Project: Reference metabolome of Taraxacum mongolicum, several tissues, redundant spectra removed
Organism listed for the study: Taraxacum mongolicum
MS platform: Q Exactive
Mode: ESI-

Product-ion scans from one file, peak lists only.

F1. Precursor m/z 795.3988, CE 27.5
59.0125 | 100%; 71.0126 | 2%; 89.0232 | 2%;
141.0159 | 59%; 255.2323 | 6%; 337.2360 | 3%;
397.1345 | 9%; 415.1469 | 3%; 419.1161 | 3%;
437.1266 | 3%

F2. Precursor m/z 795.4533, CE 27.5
57.0331 | 1%; 58.0047 | 2%; 59.0125 | 24%;
68.9968 | 1%; 71.0125 | 26%; 72.9917 | 2%;
73.0282 | 2%; 75.0074 | 15%; 78.9577 | 2%;
83.0125 | 3%; 85.0282 | 15%; 87.0075 | 5%;
89.0231 | 14%; 95.0126 | 5%; 99.0075 | 14%;
101.0231 | 13%; 113.0232 | 12%; 119.0338 | 3%;
139.0024 | 2%; 157.0130 | 2%; 161.0447 | 1%;
795.4530 | 100%

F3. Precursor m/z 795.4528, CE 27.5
57.0204 | 1%; 57.0332 | 1%; 58.0046 | 1%;
59.0125 | 26%; 68.9968 | 1%; 71.0125 | 23%;
72.9916 | 2%; 73.0281 | 3%; 75.0074 | 14%;
83.0125 | 2%; 85.0282 | 19%; 87.0073 | 3%;
89.0231 | 10%; 95.0126 | 4%; 99.0075 | 14%;
101.0232 | 11%; 113.0233 | 12%; 119.0337 | 3%;
139.0023 | 2%; 157.0132 | 1%; 161.0451 | 1%;
795.4526 | 100%

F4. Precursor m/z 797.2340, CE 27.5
79.9561 | 4%; 96.9589 | 100%; 635.1803 | 12%;
797.2331 | 5%

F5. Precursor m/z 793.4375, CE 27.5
59.0125 | 17%; 71.0125 | 23%; 72.9917 | 2%;
75.0074 | 10%; 83.0126 | 3%; 85.0282 | 12%;
87.0074 | 2%; 89.0231 | 7%; 95.0128 | 4%;
96.9587 | 2%; 99.0075 | 14%; 101.0231 | 9%;
112.9868 | 3%; 113.0232 | 8%; 119.0338 | 2%;
453.3351 | 4%; 455.3523 | 4%; 523.3784 | 2%;
537.3583 | 2%; 569.3827 | 4%; 613.3720 | 4%;
793.4373 | 100%

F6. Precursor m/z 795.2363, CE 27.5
59.0125 | 6%; 96.9589 | 6%; 133.0285 | 5%;
151.0028 | 3%; 175.0396 | 2%; 285.0404 | 100%;
286.0441 | 7%; 447.0933 | 13%

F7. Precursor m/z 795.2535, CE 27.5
96.9589 | 100%; 339.0531 | 2%

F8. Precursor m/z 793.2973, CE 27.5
73.0281 | 8%; 75.0074 | 4%; 99.0075 | 4%;
99.9245 | 9%; 116.9274 | 100%; 117.0181 | 13%;
117.9274 | 5%

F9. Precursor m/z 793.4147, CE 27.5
59.0125 | 15%; 71.0125 | 20%; 89.0232 | 2%;
99.0078 | 2%; 101.0232 | 4%; 171.1018 | 14%;
181.1225 | 3%; 199.0972 | 9%; 199.1331 | 2%;
201.1124 | 24%; 207.1027 | 9%; 225.1124 | 18%;
235.0820 | 11%; 253.0924 | 11%; 277.2171 | 100%;
278.2197 | 7%; 461.2035 | 2%; 695.4043 | 2%;
721.4148 | 5%; 739.4259 | 6%; 757.4361 | 14%;
758.4445 | 3%

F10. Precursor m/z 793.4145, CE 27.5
58.9946 | 3%; 59.0125 | 12%; 71.0125 | 17%;
101.0232 | 5%; 113.0235 | 2%; 161.0438 | 3%;
163.1118 | 3%; 171.1018 | 15%; 181.0866 | 3%;
199.0972 | 14%; 201.1125 | 15%; 207.1019 | 11%;
225.1129 | 16%; 235.0827 | 7%; 253.0920 | 10%;
277.2172 | 100%; 278.2210 | 7%; 417.1770 | 3%;
695.4021 | 5%; 721.4147 | 8%; 739.4249 | 3%;
757.4370 | 7%

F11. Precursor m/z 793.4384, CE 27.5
57.0332 | 7%; 59.0126 | 5%; 68.9968 | 2%;
71.0126 | 6%; 72.9918 | 4%; 75.0075 | 49%;
83.0126 | 2%; 85.0283 | 31%; 87.0074 | 3%;
95.0127 | 4%; 99.0077 | 3%; 113.0233 | 13%;
115.0027 | 1%; 117.0182 | 1%; 455.3533 | 6%;
497.3663 | 2%; 569.3852 | 9%; 570.3878 | 2%;
587.3958 | 1%; 631.3846 | 9%; 632.3909 | 2%;
793.4377 | 100%

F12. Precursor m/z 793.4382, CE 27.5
57.0332 | 2%; 59.0125 | 24%; 68.9969 | 2%;
71.0126 | 27%; 72.9918 | 2%; 73.0282 | 2%;
75.0075 | 13%; 83.0125 | 3%; 85.0282 | 12%;
87.0075 | 2%; 89.0232 | 10%; 95.0127 | 5%;
99.0076 | 16%; 101.0232 | 11%; 113.0233 | 12%;
119.0340 | 2%; 453.3371 | 5%; 455.3527 | 5%;
523.3795 | 2%; 569.3843 | 3%; 613.3752 | 5%;
793.4376 | 100%
